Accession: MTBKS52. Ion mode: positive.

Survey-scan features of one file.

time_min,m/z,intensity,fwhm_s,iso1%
3.31,277.113,2.2e1,3,-
3.34,128.953,3.8e1,6,-
3.35,102.019,1.8e1,13,-
3.35,232.173,1.5e1,3,-
3.35,143.042,8.1e0,6,-
3.36,100.518,9.1e0,6,-
3.37,917.150,7.1e0,3,-
3.37,141.965,4.3e1,10,-
3.38,112.021,8.5e0,4,-
3.39,110.020,1.2e1,4,-
3.40,551.881,2.2e1,2,-
3.40,389.217,2.1e1,3,-
3.40,139.963,8.1e0,3,-
3.41,599.124,2.3e1,5,-
3.41,110.024,9.1e0,5,-
3.42,186.956,3.2e1,4,-
3.42,112.961,8.1e0,6,-
3.42,116.977,6.1e0,4,-
3.45,114.975,1.4e1,8,-
3.47,130.016,1.4e1,5,-
3.47,694.050,1.4e1,3,-
3.47,117.940,1.1e1,9,-
3.47,117.961,8.1e0,6,-
3.48,115.967,1.2e1,4,-
3.49,182.963,1.0e1,4,-
3.50,130.970,5.0e1,6,-
3.50,141.962,3.5e1,8,-
3.50,111.986,1.3e1,5,-
3.52,102.019,1.3e1,5,-
3.52,169.978,1.0e1,3,-
3.53,156.960,7.1e0,2,-
3.53,110.024,1.1e1,8,-
3.54,111.023,2.6e1,12,-
3.54,437.164,8.1e0,5,-
3.55,117.096,3.3e1,3,-
3.55,130.012,1.8e1,10,-
3.55,100.515,8.1e0,4,-
3.55,116.981,6.2e0,5,-
3.56,279.128,2.7e1,4,-
3.56,112.019,1.1e1,7,-
3.58,143.038,7.1e0,6,-
3.59,114.975,1.6e1,3,-
3.60,603.091,5.2e1,4,-
3.60,581.724,7.6e0,3,-
3.60,652.050,7.2e0,3,-
3.61,436.155,4.2e1,8,-
3.61,597.105,3.4e1,3,-
3.61,547.560,1.1e1,4,-
3.62,693.028,3.6e1,3,39
3.63,112.962,8.7e0,10,-
3.64,141.964,3.9e1,14,-
3.65,368.091,1.8e1,2,-
3.66,128.956,4.6e1,44,-
3.66,295.154,2.4e1,2,-
3.66,110.020,1.1e1,8,-
3.66,169.981,8.1e0,4,-
3.67,130.015,1.2e1,7,-
3.69,112.023,1.2e1,3,-
3.70,158.002,3.8e1,4,-
3.70,111.027,2.4e1,4,-
3.71,773.154,2.6e1,4,-
3.74,110.025,1.3e1,6,-
3.75,473.222,6.1e0,2,-
3.76,111.986,1.5e1,4,-
3.76,159.970,9.1e0,4,-
3.77,112.021,1.0e1,2,-
3.78,245.181,2.3e1,4,-
3.79,113.972,5.5e1,8,-
3.79,597.112,3.2e1,3,-
3.80,1214.102,3.8e1,3,-
3.81,681.030,3.3e1,3,-
3.81,1216.098,2.2e1,3,-
3.81,676.023,1.3e1,3,-
3.81,651.069,1.2e1,5,-
3.81,724.025,7.1e0,5,-
3.82,406.143,6.1e1,3,-
3.82,158.002,3.4e1,5,-
3.83,114.978,1.0e1,5,-
3.83,652.028,8.1e0,4,-
3.85,634.016,5.8e1,2,-
3.85,598.109,1.2e1,5,-
3.85,139.970,6.2e0,5,-
3.86,1162.213,4.8e1,3,-
3.86,564.108,3.5e1,4,-
3.86,338.535,3.3e1,7,-
3.86,609.062,2.0e1,2,-
3.86,169.977,1.2e1,7,-
3.86,635.029,5.1e1,3,23
3.86,1214.096,4.1e1,2,-
3.86,128.957,3.4e1,4,-
3.86,318.018,2.0e1,5,-
3.86,1742.259,1.8e1,3,-
3.86,1741.287,1.6e1,5,-
3.87,579.101,5.9e1,6,-
3.87,1146.205,4.8e1,3,-
3.87,1198.122,3.0e1,3,-
3.87,597.101,2.9e1,4,-
3.87,599.568,2.6e1,2,-
3.87,341.129,1.6e1,3,-
3.87,111.992,9.1e0,8,-
